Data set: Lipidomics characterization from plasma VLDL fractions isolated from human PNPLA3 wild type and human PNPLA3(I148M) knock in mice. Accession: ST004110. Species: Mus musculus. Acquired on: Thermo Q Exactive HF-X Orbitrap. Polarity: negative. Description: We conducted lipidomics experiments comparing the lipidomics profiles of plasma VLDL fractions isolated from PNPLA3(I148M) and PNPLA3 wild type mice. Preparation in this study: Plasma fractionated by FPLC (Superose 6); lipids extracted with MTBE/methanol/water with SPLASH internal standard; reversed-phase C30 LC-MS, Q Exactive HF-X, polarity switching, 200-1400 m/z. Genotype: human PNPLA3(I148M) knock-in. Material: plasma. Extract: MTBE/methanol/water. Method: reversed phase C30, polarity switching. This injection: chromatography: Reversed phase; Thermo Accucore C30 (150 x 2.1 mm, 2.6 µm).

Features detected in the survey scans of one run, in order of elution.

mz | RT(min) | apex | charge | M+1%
224.9894 | 18.41 | 1.4e5 | - | -
565.5572 | 18.41 | 8.9e4 | - | -
1029.8708 | 18.43 | 1.0e5 | - | -
200.9192 | 18.44 | 1.3e5 | - | -
399.9602 | 18.44 | 9.0e4 | - | -
288.9368 | 18.44 | 7.3e4 | - | -
421.9429 | 18.44 | 7.3e4 | - | -
550.9457 | 18.44 | 7.0e4 | - | -
204.9701 | 18.44 | 6.5e4 | - | -
1079.8594 | 18.46 | 1.5e5 | 1 | 94
414.1249 | 18.46 | 1.1e5 | - | -
1001.8442 | 18.46 | 8.5e4 | - | -
541.4831 | 18.46 | 7.8e4 | - | -
793.6302 | 18.46 | 6.7e4 | - | -
209.9267 | 18.46 | 6.2e4 | - | -
235.9196 | 18.46 | 4.7e4 | - | -
249.2141 | 18.47 | 1.0e5 | - | -
610.8434 | 18.47 | 7.8e4 | - | -
584.5335 | 18.47 | 7.3e4 | - | -
273.1206 | 18.47 | 6.9e4 | - | -
471.9440 | 18.47 | 6.5e4 | - | -
640.8099 | 18.47 | 6.5e4 | - | -
430.9284 | 18.47 | 5.5e4 | - | -
539.5052 | 18.49 | 2.0e5 | - | -
342.0533 | 18.49 | 8.9e4 | - | -
482.4670 | 18.49 | 7.6e4 | - | -
244.1067 | 18.49 | 6.8e4 | - | -
624.8607 | 18.49 | 6.6e4 | - | -
467.9482 | 18.50 | 8.8e4 | - | -
314.1092 | 18.50 | 7.4e4 | - | -
301.5256 | 18.50 | 6.1e4 | - | -
304.9145 | 18.50 | 6.0e4 | - | -
315.0819 | 18.51 | 7.5e4 | - | -
292.0903 | 18.51 | 7.2e4 | - | -
236.1057 | 18.51 | 6.4e4 | - | -
582.9093 | 18.53 | 8.7e4 | - | -
313.0468 | 18.53 | 8.4e4 | - | -
250.9643 | 18.53 | 7.8e4 | - | -
238.0079 | 18.53 | 6.7e4 | - | -
400.1089 | 18.53 | 5.4e4 | - | -
541.4831 | 18.54 | 1.0e5 | - | -
384.0838 | 18.54 | 7.0e4 | - | -
536.8639 | 18.56 | 7.9e4 | - | -
207.9309 | 18.56 | 7.4e4 | - | -
456.8985 | 18.56 | 6.7e4 | - | -
514.9211 | 18.56 | 6.2e4 | - | -
253.0893 | 18.57 | 8.7e4 | - | -
513.4518 | 18.57 | 7.2e4 | - | -
224.9852 | 18.59 | 1.4e5 | - | -
798.6076 | 18.59 | 1.2e5 | - | -
399.9602 | 18.59 | 1.0e5 | - | -
540.5086 | 18.59 | 7.0e4 | - | -
472.9362 | 18.59 | 5.9e4 | - | -
384.9489 | 18.60 | 1.5e5 | - | -
500.4393 | 18.60 | 1.0e5 | - | -
508.8933 | 18.62 | 6.1e4 | - | -
624.8607 | 18.63 | 8.6e4 | - | -
652.8288 | 18.65 | 7.9e4 | - | -
247.7948 | 18.66 | 8.1e4 | - | -
208.0494 | 18.66 | 6.5e4 | - | -
287.0697 | 18.68 | 8.8e4 | - | -
582.8826 | 18.68 | 8.0e4 | - | -
331.1130 | 18.68 | 7.4e4 | - | -
428.1017 | 18.69 | 9.8e4 | - | -
656.8233 | 18.69 | 9.6e4 | - | -
427.1566 | 18.69 | 8.3e4 | - | -
513.4515 | 18.70 | 9.5e4 | - | -
838.9487 | 18.72 | 1.4e5 | - | -
245.9891 | 18.72 | 1.1e5 | - | -
540.8577 | 18.72 | 1.1e5 | - | -
203.0206 | 18.72 | 9.1e4 | - | -
582.9092 | 18.72 | 8.1e4 | - | -
239.9029 | 18.72 | 7.0e4 | - | -
224.9887 | 18.73 | 1.5e5 | - | -
315.0819 | 18.73 | 9.9e4 | - | -
238.9319 | 18.73 | 8.9e4 | - | -
260.9160 | 18.75 | 8.6e4 | - | -
244.1067 | 18.76 | 8.1e4 | - | -
246.1212 | 18.76 | 5.7e4 | - | -
507.8759 | 18.76 | 4.5e4 | - | -
482.9580 | 18.78 | 8.6e4 | - | -
640.8106 | 18.78 | 6.6e4 | - | -
285.9676 | 18.78 | 6.5e4 | - | -
421.9427 | 18.78 | 6.2e4 | - | -
362.9415 | 18.79 | 9.7e4 | - | -
731.6237 | 18.79 | 6.1e4 | - | -
300.0816 | 18.81 | 9.7e4 | - | -
553.5222 | 18.81 | 8.5e4 | - | -
624.8599 | 18.81 | 8.1e4 | - | -
455.4114 | 18.81 | 8.0e4 | - | -
273.1208 | 18.82 | 8.2e4 | - | -
294.1795 | 18.82 | 7.3e4 | - | -
259.9360 | 18.82 | 7.1e4 | - | -
367.9074 | 18.84 | 6.6e4 | - | -
294.9537 | 18.85 | 1.5e5 | - | -
231.0484 | 18.85 | 1.1e5 | - | -
425.4009 | 18.85 | 7.6e4 | - | -
331.1129 | 18.85 | 7.6e4 | - | -
612.5643 | 18.85 | 6.1e4 | - | -
439.8894 | 18.87 | 9.3e4 | - | -
241.0947 | 18.87 | 8.4e4 | - | -
719.5877 | 18.88 | 8.6e4 | - | -
513.4518 | 18.90 | 9.4e4 | - | -
397.3693 | 18.90 | 5.4e4 | - | -
736.5866 | 18.91 | 8.5e4 | - | -
568.8930 | 18.92 | 1.1e5 | - | -
304.9145 | 18.92 | 7.6e4 | - | -
257.1252 | 18.92 | 6.3e4 | - | -
550.9451 | 18.92 | 6.2e4 | - | -
702.5887 | 18.92 | 5.2e4 | - | -
227.0283 | 18.94 | 1.1e5 | - | -
250.9643 | 18.94 | 7.4e4 | - | -
466.9447 | 18.94 | 5.1e4 | - | -
484.9552 | 18.95 | 9.9e4 | - | -
386.1301 | 18.95 | 8.9e4 | - | -
341.1084 | 18.95 | 7.3e4 | - | -
743.5961 | 18.97 | 8.7e4 | - | -
772.9583 | 18.97 | 6.9e4 | - | -
344.0914 | 18.97 | 6.4e4 | - | -
236.9298 | 19.00 | 1.5e5 | - | -
500.4391 | 19.00 | 1.2e5 | - | -
218.0781 | 19.00 | 1.2e5 | - | -
654.8258 | 19.00 | 1.0e5 | - | -
249.2138 | 19.00 | 9.7e4 | - | -
285.9093 | 19.00 | 9.1e4 | - | -
616.8710 | 19.00 | 6.9e4 | - | -
690.9559 | 19.01 | 9.4e4 | - | -
208.0494 | 19.01 | 7.8e4 | - | -
467.9484 | 19.01 | 6.0e4 | - | -
317.9656 | 19.03 | 9.0e4 | - | -
311.0478 | 19.03 | 7.2e4 | - | -
315.0819 | 19.03 | 6.9e4 | - | -
439.8893 | 19.04 | 9.5e4 | - | -
224.9900 | 19.04 | 9.1e4 | - | -
356.9014 | 19.04 | 8.6e4 | - | -
701.5852 | 19.06 | 1.0e5 | - | -
249.1174 | 19.06 | 9.4e4 | - | -
235.9193 | 19.06 | 6.4e4 | - | -
840.9463 | 19.07 | 8.7e4 | - | -
207.9310 | 19.07 | 8.4e4 | - | -
362.9416 | 19.09 | 1.2e5 | - | -
536.9295 | 19.09 | 1.1e5 | - | -
262.9896 | 19.09 | 1.1e5 | - | -
510.4979 | 19.09 | 9.9e4 | - | -
266.9104 | 19.09 | 8.3e4 | - | -
228.9054 | 19.09 | 7.3e4 | - | -
1029.8730 | 19.10 | 8.7e4 | - | -
384.0835 | 19.10 | 6.0e4 | - | -
540.8581 | 19.12 | 8.8e4 | - | -
375.1641 | 19.12 | 7.7e4 | - | -
276.1037 | 19.12 | 6.6e4 | - | -
371.1688 | 19.13 | 6.1e4 | - | -
656.8866 | 19.14 | 7.8e4 | - | -
652.8292 | 19.14 | 6.8e4 | - | -
731.6223 | 19.16 | 9.3e4 | - | -
245.9891 | 19.16 | 6.7e4 | - | -
525.4904 | 19.16 | 6.6e4 | - | -
709.6470 | 19.17 | 1.0e5 | - | -
249.2141 | 19.17 | 8.4e4 | - | -
543.0276 | 19.19 | 8.0e4 | - | -
224.9880 | 19.20 | 1.4e5 | - | -
538.9267 | 19.20 | 1.0e5 | - | -
550.9449 | 19.20 | 8.3e4 | - | -
208.0492 | 19.20 | 5.9e4 | - | -
273.1206 | 19.22 | 8.5e4 | - | -
225.8970 | 19.22 | 8.4e4 | - | -
249.1204 | 19.22 | 8.0e4 | - | -
737.5830 | 19.22 | 6.5e4 | - | -
238.0078 | 19.22 | 6.2e4 | - | -
231.0485 | 19.23 | 7.9e4 | - | -
656.8229 | 19.23 | 7.0e4 | - | -
301.5248 | 19.23 | 5.7e4 | - | -
238.9320 | 19.25 | 9.7e4 | - | -
772.9582 | 19.25 | 8.6e4 | - | -
624.8602 | 19.25 | 8.2e4 | - | -
341.1084 | 19.26 | 6.7e4 | - | -
612.5638 | 19.26 | 6.7e4 | - | -
560.8762 | 19.28 | 9.2e4 | - | -
553.5014 | 19.28 | 7.5e4 | - | -
352.8542 | 19.29 | 1.6e5 | - | -
567.5366 | 19.29 | 1.6e5 | - | -
511.7930 | 19.29 | 8.7e4 | - | -
248.8273 | 19.31 | 9.1e4 | - | -
247.9829 | 19.31 | 7.9e4 | - | -
247.7947 | 19.31 | 7.0e4 | - | -
467.9480 | 19.33 | 8.8e4 | - | -
510.4978 | 19.33 | 8.2e4 | - | -
651.6301 | 19.33 | 5.9e4 | - | -
793.6299 | 19.35 | 7.6e4 | - | -
314.1092 | 19.35 | 7.6e4 | - | -
315.1425 | 19.35 | 6.8e4 | - | -
285.9092 | 19.35 | 6.8e4 | - | -
208.0726 | 19.35 | 6.6e4 | - | -
204.9700 | 19.35 | 6.6e4 | - | -
315.0820 | 19.36 | 8.5e4 | - | -
260.9162 | 19.36 | 7.7e4 | - | -
212.9108 | 19.36 | 7.5e4 | - | -
411.3853 | 19.36 | 6.7e4 | - | -
500.9066 | 19.36 | 5.6e4 | - | -
386.1300 | 19.38 | 8.8e4 | - | -
301.5261 | 19.38 | 6.2e4 | - | -
540.8582 | 19.39 | 8.5e4 | - | -
427.1564 | 19.39 | 6.9e4 | - | -
525.4712 | 19.41 | 7.8e4 | - | -
285.9674 | 19.42 | 7.3e4 | - | -
346.9973 | 19.42 | 6.0e4 | - | -
553.5223 | 19.44 | 8.8e4 | - | -
345.9829 | 19.44 | 8.1e4 | - | -
241.0947 | 19.44 | 7.5e4 | - | -
344.0907 | 19.44 | 5.8e4 | - | -
248.7299 | 19.45 | 1.2e5 | - | -
758.9426 | 19.45 | 9.2e4 | - | -
250.9644 | 19.45 | 7.8e4 | - | -
253.0891 | 19.45 | 7.0e4 | - | -
514.9228 | 19.45 | 6.5e4 | - | -
236.1058 | 19.45 | 6.3e4 | - | -
212.9876 | 19.45 | 5.2e4 | - | -
244.1067 | 19.47 | 8.4e4 | - | -
482.9577 | 19.47 | 7.9e4 | - | -
552.9425 | 19.47 | 7.0e4 | - | -
249.1171 | 19.48 | 9.2e4 | - | -
543.0271 | 19.48 | 6.7e4 | - | -
300.9761 | 19.48 | 6.0e4 | - | -
352.8542 | 19.50 | 1.8e5 | - | -
225.8971 | 19.50 | 1.6e5 | - | -
224.9845 | 19.50 | 1.5e5 | - | -
371.9017 | 19.50 | 1.5e5 | - | -
367.9071 | 19.50 | 1.1e5 | - | -
736.5860 | 19.50 | 7.9e4 | - | -
550.9451 | 19.50 | 6.2e4 | - | -
328.9042 | 19.50 | 5.9e4 | - | -
362.8761 | 19.51 | 1.3e5 | - | -
743.5952 | 19.51 | 8.0e4 | - | -
249.2140 | 19.52 | 9.7e4 | - | -
304.1268 | 19.52 | 8.6e4 | - | -
623.5996 | 19.52 | 7.8e4 | - | -
219.0984 | 19.52 | 6.7e4 | - | -
342.0533 | 19.54 | 9.0e4 | - | -
550.8800 | 19.55 | 1.1e5 | - | -
652.8293 | 19.55 | 7.2e4 | - | -
273.1205 | 19.57 | 8.3e4 | - | -
276.1036 | 19.57 | 6.0e4 | - | -
496.4824 | 19.57 | 5.3e4 | - | -
411.3851 | 19.58 | 1.1e5 | - | -
446.9065 | 19.58 | 1.1e5 | - | -
266.9104 | 19.58 | 9.5e4 | - | -
568.8930 | 19.58 | 9.2e4 | - | -
536.8641 | 19.58 | 7.8e4 | - | -
552.5451 | 19.58 | 7.4e4 | - | -
250.9644 | 19.60 | 9.7e4 | - | -
362.9414 | 19.60 | 7.7e4 | - | -
208.0726 | 19.60 | 7.2e4 | - | -
371.1687 | 19.60 | 6.3e4 | - | -
586.8378 | 19.60 | 5.6e4 | - | -
538.5295 | 19.61 | 1.0e5 | - | -
339.2010 | 19.63 | 7.9e4 | - | -
247.9836 | 19.63 | 6.6e4 | - | -
385.1346 | 19.63 | 6.3e4 | - | -
719.5874 | 19.64 | 9.8e4 | - | -
525.4707 | 19.64 | 7.7e4 | - | -
756.9455 | 19.66 | 1.2e5 | - | -
390.8710 | 19.66 | 6.0e4 | - | -
372.1271 | 19.67 | 9.9e4 | - | -
337.9062 | 19.67 | 8.5e4 | - | -
229.1080 | 19.67 | 6.2e4 | - | -
1011.8703 | 19.67 | 5.1e4 | - | -
569.5152 | 19.69 | 9.2e4 | - | -
414.1249 | 19.69 | 9.1e4 | - | -
264.9345 | 19.69 | 8.7e4 | - | -
482.9576 | 19.69 | 7.7e4 | - | -
471.9434 | 19.69 | 7.5e4 | - | -
551.5416 | 19.70 | 2.1e5 | - | -
238.0078 | 19.70 | 8.1e4 | - | -
607.6050 | 19.70 | 8.1e4 | - | -
294.1794 | 19.70 | 7.8e4 | - | -
248.8284 | 19.71 | 1.1e5 | - | -
656.8234 | 19.71 | 8.3e4 | - | -
385.9394 | 19.73 | 8.2e4 | - | -
250.1606 | 19.73 | 7.8e4 | - | -
247.7943 | 19.73 | 6.4e4 | - | -
428.1018 | 19.73 | 6.4e4 | - | -
731.6226 | 19.74 | 1.1e5 | - | -
253.0892 | 19.74 | 1.0e5 | - | -
323.0362 | 19.74 | 6.3e4 | - | -
384.0837 | 19.74 | 6.2e4 | - | -
535.9347 | 19.74 | 4.9e4 | - | -
695.6559 | 19.76 | 8.8e4 | - | -
553.5222 | 19.76 | 8.0e4 | - | -
597.5460 | 19.76 | 6.4e4 | - | -
763.6045 | 19.76 | 6.4e4 | - | -
396.8916 | 19.77 | 8.9e4 | - | -
552.5454 | 19.77 | 7.7e4 | - | -
239.0740 | 19.77 | 4.9e4 | - | -
244.1068 | 19.79 | 8.6e4 | - | -
467.9479 | 19.79 | 7.8e4 | - | -
624.8605 | 19.79 | 6.5e4 | - | -
568.5409 | 19.80 | 9.0e4 | - | -
300.9763 | 19.80 | 6.8e4 | - | -
208.0494 | 19.80 | 6.2e4 | - | -
286.1162 | 19.80 | 6.2e4 | - | -
278.1110 | 19.82 | 1.3e5 | - | -
292.0905 | 19.82 | 8.8e4 | - | -
557.8346 | 19.82 | 8.2e4 | - | -
709.6470 | 19.83 | 1.1e5 | - | -
212.9107 | 19.83 | 8.7e4 | - | -
374.9072 | 19.83 | 7.9e4 | - | -
758.9417 | 19.83 | 6.4e4 | - | -
228.9817 | 19.83 | 5.3e4 | - | -
536.9299 | 19.85 | 1.1e5 | - | -
595.5684 | 19.86 | 1.5e5 | - | -
317.9657 | 19.86 | 1.0e5 | - | -
342.0536 | 19.86 | 7.0e4 | - | -
524.5136 | 19.88 | 9.8e4 | - | -
514.8939 | 19.88 | 8.3e4 | - | -
566.5606 | 19.88 | 6.5e4 | - | -
334.8981 | 19.88 | 6.2e4 | - | -
920.9523 | 19.89 | 7.5e4 | - | -
439.8892 | 19.89 | 7.4e4 | - | -
225.8972 | 19.89 | 7.1e4 | - | -
428.1016 | 19.91 | 8.8e4 | - | -
262.1239 | 19.91 | 8.0e4 | - | -
207.9310 | 19.91 | 7.3e4 | - | -
654.8256 | 19.92 | 8.7e4 | - | -
536.8642 | 19.92 | 8.0e4 | - | -
596.5718 | 19.92 | 6.9e4 | - | -
581.5537 | 19.92 | 5.8e4 | - | -
538.9271 | 19.93 | 1.1e5 | - | -
411.3850 | 19.93 | 9.0e4 | - | -
229.9160 | 19.93 | 7.6e4 | - | -
510.4974 | 19.93 | 7.0e4 | - | -
260.9162 | 19.93 | 6.5e4 | - | -
264.0952 | 19.93 | 6.2e4 | - | -
390.8711 | 19.93 | 5.5e4 | - | -
227.0283 | 19.95 | 1.1e5 | - | -
651.6307 | 19.95 | 8.1e4 | - | -
582.9090 | 19.95 | 6.4e4 | - | -
262.9896 | 19.96 | 9.4e4 | - | -
266.9107 | 19.96 | 7.2e4 | - | -
236.9297 | 19.98 | 1.3e5 | - | -
385.9393 | 19.98 | 1.1e5 | - | -
621.6197 | 19.98 | 7.4e4 | - | -
300.9762 | 19.98 | 5.4e4 | - | -
356.9011 | 19.99 | 8.6e4 | - | -
371.1688 | 19.99 | 7.6e4 | - | -
212.9879 | 19.99 | 5.0e4 | - | -
537.5261 | 20.01 | 2.0e5 | - | -
313.0466 | 20.01 | 1.0e5 | - | -
597.5462 | 20.01 | 7.0e4 | - | -
294.1795 | 20.02 | 8.7e4 | - | -
337.9063 | 20.02 | 7.0e4 | - | -
553.5218 | 20.02 | 6.7e4 | - | -
652.8290 | 20.02 | 5.9e4 | - | -
247.0941 | 20.02 | 5.9e4 | - | -
550.8805 | 20.04 | 9.6e4 | - | -
656.8862 | 20.04 | 8.8e4 | - | -
301.5260 | 20.04 | 6.9e4 | - | -
362.9417 | 20.05 | 1.0e5 | - | -
245.9891 | 20.05 | 9.9e4 | - | -
236.1057 | 20.05 | 6.8e4 | - | -
640.5958 | 20.07 | 1.0e5 | - | -
208.0726 | 20.07 | 6.0e4 | - | -
386.1300 | 20.08 | 8.1e4 | - | -
568.8930 | 20.08 | 8.0e4 | - | -
840.9461 | 20.08 | 7.9e4 | - | -
231.0484 | 20.08 | 6.4e4 | - | -
273.1207 | 20.10 | 1.2e5 | - | -
208.0493 | 20.10 | 7.3e4 | - | -
375.1641 | 20.10 | 5.8e4 | - | -
396.8920 | 20.11 | 7.7e4 | - | -
249.2139 | 20.12 | 9.3e4 | - | -
524.5138 | 20.12 | 8.2e4 | - | -
262.1240 | 20.12 | 7.5e4 | - | -
510.8826 | 20.14 | 7.7e4 | - | -
304.1269 | 20.14 | 7.6e4 | - | -
257.1255 | 20.14 | 7.3e4 | - | -
793.6297 | 20.15 | 8.7e4 | - | -
314.1092 | 20.15 | 8.4e4 | - | -
582.8817 | 20.15 | 6.7e4 | - | -
367.9071 | 20.17 | 9.2e4 | - | -
269.1402 | 20.17 | 7.3e4 | - | -
371.1687 | 20.17 | 6.5e4 | - | -
202.9180 | 20.18 | 1.2e5 | - | -
656.8226 | 20.18 | 1.0e5 | - | -
542.4865 | 20.20 | 6.4e4 | - | -
439.8892 | 20.20 | 5.7e4 | - | -
514.8939 | 20.21 | 1.1e5 | - | -
654.8260 | 20.21 | 9.0e4 | - | -
231.0483 | 20.21 | 7.8e4 | - | -
229.9159 | 20.21 | 5.4e4 | - | -
482.9579 | 20.23 | 9.7e4 | - | -
250.9644 | 20.23 | 9.5e4 | - | -
225.8971 | 20.23 | 7.0e4 | - | -
348.8699 | 20.24 | 1.9e5 | - | -
372.1273 | 20.26 | 7.7e4 | - | -
390.8710 | 20.26 | 6.2e4 | - | -
344.0910 | 20.27 | 1.1e5 | - | -
221.1546 | 20.29 | 4.5e4 | - | -
399.9602 | 20.30 | 9.4e4 | - | -
208.0493 | 20.30 | 8.8e4 | - | -
249.1196 | 20.30 | 8.5e4 | - | -
